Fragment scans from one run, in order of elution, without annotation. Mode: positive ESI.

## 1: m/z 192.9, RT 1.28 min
```
53.6, 0.04
60.5, 0.48
94.0, 0.22
94.9, 0.33
102.9, 0.32
106.0, 0.28
107.0, 0.28
109.1, 0.28
110.0, 0.41
113.0, 0.21
114.9, 0.48
116.9, 0.16
117.9, 0.33
122.0, 0.39
122.9, 0.24
127.0, 0.27
134.9, 1.00
136.9, 0.23
146.9, 0.27
148.0, 0.36
150.1, 0.32
152.9, 0.40
153.9, 0.34
156.9, 0.41
157.9, 0.28
158.9, 0.34
170.9, 0.36
171.9, 0.10
173.9, 0.40
174.5, 0.04
```

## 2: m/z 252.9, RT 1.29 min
```
49.3, 0.17
60.5, 0.22
69.9, 0.23
72.2, 0.17
77.0, 0.26
86.5, 0.13
90.2, 0.22
120.9, 0.19
124.7, 0.17
136.0, 0.17
136.9, 0.20
138.9, 0.19
139.8, 0.14
154.9, 0.15
158.9, 0.14
160.9, 0.20
166.7, 0.24
177.8, 0.24
185.9, 0.13
190.4, 0.23
194.3, 0.26
196.9, 0.17
198.9, 0.55
198.9, 0.13
199.9, 0.29
200.9, 0.19
206.9, 0.24
215.1, 0.21
216.9, 0.38
217.0, 0.16
218.9, 0.13
218.9, 0.16
232.2, 0.15
234.9, 1.00
235.9, 0.15
252.9, 0.19
```

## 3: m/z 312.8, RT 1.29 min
```
119.9, 0.51
126.7, 0.16
131.0, 0.39
135.1, 0.40
137.0, 0.41
144.9, 0.22
149.0, 0.45
204.8, 0.51
204.9, 0.50
210.8, 0.31
212.9, 0.53
232.9, 0.42
245.8, 0.54
258.8, 0.29
259.8, 0.54
260.8, 0.44
264.8, 0.34
269.8, 0.38
272.8, 0.36
276.8, 0.39
278.8, 0.35
278.9, 0.28
290.8, 0.29
294.8, 0.42
294.9, 0.51
295.7, 0.18
295.8, 1.00
296.8, 0.37
296.8, 0.45
297.0, 0.15
307.8, 0.51
310.8, 0.47
312.8, 0.45
```

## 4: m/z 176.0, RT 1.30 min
```
56.3, 0.10
57.1, 0.25
66.9, 0.25
76.6, 0.24
87.4, 0.14
90.0, 0.22
94.4, 0.03
116.9, 0.36
116.9, 0.24
118.9, 0.18
120.9, 0.19
122.9, 0.18
131.9, 0.18
134.9, 0.38
136.9, 0.22
138.9, 0.14
139.4, 0.04
139.7, 0.07
139.9, 0.20
140.6, 0.06
140.9, 0.25
141.9, 0.22
152.8, 0.17
152.9, 0.13
154.9, 0.27
156.9, 1.00
157.9, 0.11
158.9, 0.17
163.9, 0.21
167.1, 0.25
167.3, 0.12
167.7, 0.14
172.9, 0.17
174.0, 0.23
175.9, 0.31
```

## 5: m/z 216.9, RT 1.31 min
```
60.1, 0.43
85.7, 0.41
94.9, 0.49
97.0, 0.41
98.0, 1.00
113.1, 0.46
125.0, 0.31
131.0, 0.44
134.9, 0.41
135.9, 0.55
136.4, 0.51
148.1, 0.26
150.9, 0.36
161.0, 0.33
166.9, 0.36
167.9, 0.48
174.9, 0.31
176.9, 0.40
178.9, 0.43
183.4, 0.38
186.9, 0.41
189.9, 0.56
194.0, 0.36
194.9, 0.54
196.9, 0.36
198.0, 0.50
209.0, 0.33
216.8, 0.39
217.0, 0.36
```

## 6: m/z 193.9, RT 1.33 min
```
58.4, 0.35
78.4, 0.29
98.9, 0.34
107.0, 0.55
109.9, 0.29
116.9, 0.46
122.9, 0.33
134.9, 1.00
136.9, 0.29
138.0, 0.38
139.0, 0.25
150.1, 0.42
150.9, 0.30
152.9, 0.26
153.9, 0.42
155.9, 0.41
158.9, 0.40
170.9, 0.33
183.9, 0.40
186.6, 0.30
```

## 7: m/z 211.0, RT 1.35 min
```
58.3, 0.23
58.8, 0.17
69.0, 0.40
82.9, 0.55
88.9, 0.49
91.4, 0.20
97.9, 0.59
104.9, 0.53
115.9, 0.96
116.9, 0.30
118.4, 0.43
118.9, 0.31
120.4, 0.08
120.9, 0.36
122.9, 0.35
122.9, 0.29
124.9, 0.51
125.4, 0.36
132.2, 0.36
133.9, 1.00
138.9, 0.40
140.9, 0.33
142.9, 0.79
152.9, 0.61
156.9, 0.46
157.0, 0.44
157.9, 0.44
158.9, 0.51
160.9, 0.45
168.9, 0.37
173.0, 0.36
174.9, 0.37
180.9, 0.38
184.9, 0.08
185.9, 0.35
185.9, 0.11
```

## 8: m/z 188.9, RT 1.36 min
```
68.7, 0.04
90.9, 0.25
99.7, 0.40
102.2, 0.35
116.9, 0.33
120.5, 0.36
122.9, 1.00
124.9, 0.40
134.9, 0.39
138.9, 0.33
140.9, 0.38
140.9, 0.36
142.9, 0.30
142.9, 0.22
147.9, 0.35
152.9, 0.29
156.9, 0.24
166.0, 0.20
167.2, 0.36
170.9, 0.37
174.9, 0.34
174.9, 0.32
176.9, 0.27
177.0, 0.37
```

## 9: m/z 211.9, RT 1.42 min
```
72.9, 0.32
88.9, 0.33
91.9, 0.27
97.9, 0.33
106.9, 0.24
115.9, 1.00
116.9, 0.36
117.6, 0.33
121.4, 0.41
122.9, 0.42
124.9, 0.40
125.4, 0.40
130.8, 0.48
133.9, 0.79
134.2, 0.15
134.4, 0.34
136.2, 0.17
138.9, 0.25
140.9, 0.33
142.9, 0.57
145.9, 0.36
150.4, 0.17
152.9, 0.33
155.4, 0.45
156.9, 0.40
158.9, 0.63
159.9, 0.32
162.9, 0.47
163.9, 0.71
168.9, 0.44
168.9, 0.23
170.9, 0.34
170.9, 0.29
174.9, 0.33
176.9, 0.31
184.9, 0.29
```

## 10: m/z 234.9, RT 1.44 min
```
65.1, 0.20
98.0, 0.35
104.0, 0.26
113.0, 0.20
115.7, 0.27
116.9, 0.23
131.0, 0.25
138.9, 0.32
139.0, 0.28
150.9, 0.30
156.9, 0.20
157.4, 0.33
158.2, 0.31
158.9, 0.27
160.9, 0.30
166.9, 0.20
166.9, 0.36
168.9, 0.27
176.4, 0.24
178.9, 0.30
180.9, 0.25
182.9, 0.33
194.8, 0.12
194.9, 0.31
194.9, 0.16
198.9, 1.00
198.9, 0.25
199.9, 0.19
200.9, 0.34
204.9, 0.22
208.9, 0.25
216.9, 0.30
219.0, 0.27
219.9, 0.24
234.9, 0.66
234.9, 0.33
```

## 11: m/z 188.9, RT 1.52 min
```
47.2, 0.56
55.1, 0.30
64.5, 0.17
112.6, 0.46
112.7, 0.40
115.0, 0.47
116.9, 0.47
117.0, 0.31
122.9, 0.48
128.9, 0.39
131.8, 0.28
134.9, 1.00
144.0, 0.40
149.0, 0.26
152.9, 0.34
154.9, 0.11
154.9, 0.38
156.8, 0.44
158.9, 0.31
```

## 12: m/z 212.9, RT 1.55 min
```
49.6, 0.27
88.9, 0.70
89.9, 0.30
97.9, 0.51
98.4, 0.37
100.9, 0.33
104.9, 0.36
106.9, 0.43
107.4, 0.37
108.4, 0.11
115.9, 0.35
116.4, 0.41
116.9, 0.37
117.9, 0.38
120.9, 0.30
124.9, 1.00
133.9, 0.88
134.9, 0.20
141.2, 0.29
142.9, 0.37
166.9, 0.36
174.9, 0.16
175.9, 0.21
176.9, 0.32
197.9, 0.34
```

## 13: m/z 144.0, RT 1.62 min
```
120.9, 0.73
133.9, 0.89
134.9, 0.79
138.9, 1.00
```

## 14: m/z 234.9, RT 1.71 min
```
60.1, 0.23
78.4, 0.26
89.5, 0.29
97.7, 0.29
132.9, 0.26
132.9, 0.21
137.4, 0.34
137.6, 0.09
143.9, 1.00
146.9, 0.34
149.0, 0.17
150.9, 0.27
152.9, 0.26
164.9, 0.29
164.9, 0.23
165.4, 0.31
168.9, 0.33
174.9, 0.28
175.9, 0.25
178.9, 0.24
181.0, 0.28
184.9, 0.25
193.9, 0.07
194.8, 0.18
198.9, 0.62
200.9, 0.27
201.4, 0.16
208.9, 0.27
212.9, 0.15
216.9, 0.34
217.1, 0.26
217.9, 0.25
218.9, 0.33
223.1, 0.12
234.9, 0.83
234.9, 0.26
```

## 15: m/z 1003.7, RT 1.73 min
```
187.0, 0.15
229.3, 0.11
274.7, 0.23
566.6, 0.39
641.9, 0.16
695.9, 0.05
709.6, 0.24
810.9, 0.13
828.9, 0.40
873.8, 0.43
908.2, 0.15
943.7, 1.00
944.7, 0.48
945.2, 0.11
945.7, 0.29
948.3, 0.17
948.5, 0.10
949.8, 0.13
955.3, 0.21
```

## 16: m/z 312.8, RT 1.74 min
```
58.6, 0.37
86.9, 0.37
91.7, 0.29
119.5, 0.37
133.3, 0.04
145.4, 0.34
149.0, 0.25
152.9, 0.26
157.0, 0.25
158.8, 0.25
166.3, 0.15
207.3, 0.31
217.0, 0.27
220.8, 0.23
228.9, 0.08
234.9, 0.30
242.9, 0.23
246.8, 0.23
252.8, 0.31
258.8, 0.46
260.8, 0.42
273.8, 0.23
274.8, 0.13
276.8, 0.56
287.8, 0.23
288.7, 0.33
288.8, 0.30
291.3, 0.19
294.8, 1.00
296.8, 0.33
299.8, 0.32
312.8, 0.27
```

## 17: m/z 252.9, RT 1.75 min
```
53.7, 0.28
76.1, 0.25
88.5, 0.34
101.4, 0.22
104.9, 0.30
112.9, 0.26
130.0, 0.35
132.9, 0.32
133.0, 0.28
136.9, 0.21
145.0, 0.34
145.9, 0.30
149.0, 0.21
152.9, 0.28
164.9, 0.35
167.9, 0.30
179.0, 0.28
180.9, 0.17
184.9, 0.21
197.9, 0.44
198.9, 1.00
199.9, 0.26
200.9, 0.16
204.7, 0.24
208.9, 0.34
216.9, 0.35
217.2, 0.16
217.9, 0.17
218.9, 0.30
233.9, 0.31
234.9, 0.74
235.9, 0.30
236.9, 0.17
236.9, 0.28
239.9, 0.36
252.9, 0.54
```

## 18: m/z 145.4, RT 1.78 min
```
104.0, 0.59
106.9, 0.45
110.9, 0.33
115.9, 0.80
116.8, 0.42
121.9, 0.51
124.9, 0.54
125.0, 0.60
133.9, 1.00
134.4, 0.46
134.6, 0.37
134.7, 0.13
134.9, 0.38
134.9, 0.57
135.8, 0.28
143.0, 0.62
```

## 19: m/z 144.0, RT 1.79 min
```
97.9, 0.53
104.0, 0.17
124.9, 0.42
133.9, 1.00
135.7, 0.07
137.0, 0.59
```

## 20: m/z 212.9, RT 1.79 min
```
88.9, 0.39
97.9, 1.00
104.9, 0.47
107.4, 0.11
108.2, 0.19
110.9, 0.18
115.9, 0.33
116.1, 0.16
116.4, 0.33
116.9, 0.42
123.0, 0.21
125.9, 0.38
132.2, 0.27
133.9, 0.35
134.4, 0.37
134.9, 0.21
137.4, 0.44
139.0, 0.15
139.0, 0.31
142.9, 0.30
144.0, 0.46
148.9, 0.32
150.9, 0.27
152.9, 0.34
155.9, 0.53
156.9, 0.34
158.9, 0.30
158.9, 0.40
167.9, 0.27
170.9, 0.25
174.9, 0.33
179.9, 0.24
180.9, 0.30
184.9, 0.28
194.8, 0.24
203.4, 0.36
```

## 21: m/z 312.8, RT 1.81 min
```
95.2, 0.33
113.0, 0.44
126.1, 0.55
136.0, 0.46
153.3, 0.27
165.1, 0.13
165.8, 0.23
167.8, 0.35
186.9, 0.25
209.0, 0.36
213.9, 0.54
218.8, 0.22
258.8, 1.00
260.8, 0.32
268.8, 0.36
274.7, 0.48
276.9, 0.43
277.8, 0.24
278.8, 0.44
279.4, 0.16
279.8, 0.37
287.8, 0.20
290.8, 0.40
292.8, 0.29
294.8, 0.97
295.8, 0.28
296.8, 0.53
312.8, 0.38
```

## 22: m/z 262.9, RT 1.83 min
```
111.0, 0.31
113.4, 0.30
144.4, 0.31
164.6, 0.04
170.9, 0.30
182.9, 0.32
192.8, 0.25
196.9, 0.25
198.9, 1.00
200.8, 0.26
200.9, 0.33
216.9, 0.67
217.9, 0.36
220.9, 0.24
226.9, 0.14
231.3, 0.32
232.9, 0.29
234.9, 0.67
239.8, 0.35
244.8, 0.33
245.8, 0.23
252.9, 0.08
```

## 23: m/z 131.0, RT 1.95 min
```
117.9, 1.00
120.9, 0.73
```

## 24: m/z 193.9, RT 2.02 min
```
54.8, 0.41
98.0, 0.32
101.8, 0.32
114.9, 0.26
116.0, 0.45
116.9, 1.00
134.0, 0.39
134.4, 0.53
134.9, 0.47
152.9, 0.38
176.9, 0.84
188.9, 0.20
```

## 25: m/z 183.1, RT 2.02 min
```
57.1, 0.40
60.4, 0.30
64.2, 0.29
88.9, 0.32
89.6, 0.12
97.9, 0.28
97.9, 0.29
98.2, 0.16
106.9, 0.31
110.8, 0.42
115.9, 0.59
116.9, 0.33
117.8, 0.25
117.9, 0.31
118.9, 0.38
120.9, 0.31
124.9, 1.00
125.4, 0.34
133.9, 0.96
134.4, 0.40
134.9, 0.31
134.9, 0.44
136.9, 0.25
138.9, 0.58
138.9, 0.33
140.9, 0.28
142.9, 0.35
143.0, 0.28
143.9, 0.21
152.9, 0.77
156.9, 0.46
161.0, 0.30
164.4, 0.25
170.9, 0.33
172.9, 0.43
174.9, 0.36
```

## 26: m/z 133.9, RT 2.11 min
```
91.0, 0.41
98.9, 0.52
106.9, 0.35
107.9, 0.39
115.9, 0.42
116.9, 0.48
124.9, 1.00
133.9, 0.77
```

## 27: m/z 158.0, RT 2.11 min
```
69.6, 0.33
89.9, 0.48
95.1, 0.37
106.9, 0.43
115.9, 0.60
120.9, 0.40
120.9, 0.29
124.9, 0.65
130.0, 0.30
133.9, 1.00
134.5, 0.29
134.9, 0.39
135.9, 0.48
138.9, 0.37
141.0, 0.45
142.9, 0.50
144.9, 0.39
154.9, 0.32
```

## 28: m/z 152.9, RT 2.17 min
```
59.9, 0.29
106.0, 0.61
114.0, 0.12
116.9, 1.00
125.2, 0.40
131.9, 0.40
134.9, 0.87
136.9, 0.19
152.9, 0.75
```

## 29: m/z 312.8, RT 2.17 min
```
86.9, 0.22
152.9, 0.20
161.1, 0.19
164.8, 0.25
177.8, 0.14
178.0, 0.22
222.8, 0.32
234.9, 0.13
235.0, 0.10
235.1, 0.06
235.2, 0.08
235.8, 0.49
237.6, 0.05
250.8, 0.16
252.3, 0.25
258.8, 0.59
259.8, 0.34
259.9, 0.22
260.0, 0.21
260.8, 0.22
260.9, 0.28
263.8, 0.05
264.8, 0.22
276.8, 1.00
277.8, 0.24
282.8, 0.10
286.8, 0.17
290.8, 0.25
294.8, 0.44
294.9, 0.19
295.8, 0.24
296.8, 0.26
299.8, 0.42
302.8, 0.21
311.0, 0.18
312.8, 0.38
```

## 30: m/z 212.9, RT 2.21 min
```
56.5, 0.26
58.0, 0.24
89.0, 0.33
97.8, 0.36
97.9, 0.35
98.8, 0.24
104.9, 0.52
106.9, 0.48
115.9, 0.66
116.4, 0.34
116.9, 0.41
122.9, 0.26
124.9, 0.31
125.0, 0.38
126.9, 0.31
127.9, 0.36
133.9, 1.00
134.2, 0.31
134.4, 0.31
134.9, 0.28
135.9, 0.24
136.9, 0.35
138.9, 0.26
140.9, 0.30
142.9, 0.31
142.9, 0.42
146.9, 0.25
150.9, 0.31
152.9, 0.24
153.9, 0.28
169.9, 0.31
176.9, 0.34
181.9, 0.24
196.1, 0.27
207.9, 0.32
212.9, 0.24
```

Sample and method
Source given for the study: Bryozoans and Tunicates
Instrument: maXis
Preparation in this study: Extracted with ethyl acetate and methanol; UPLC-MS/MS on a Bruker maXis qTOF.
Study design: Benthic interaction samples (mostly bryozoans and tunicates) were collected from ARMS plates in Moorea.
This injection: setting: ARMS plates, Moorea, Pacific Ocean; method: UPLC-MS/MS qTOF maXis; extract: ethyl acetate and methanol
Dataset: Moorea Interactions 2014 UPLC-MS/MS qTOF Maxis
Keywords: Test complete submission
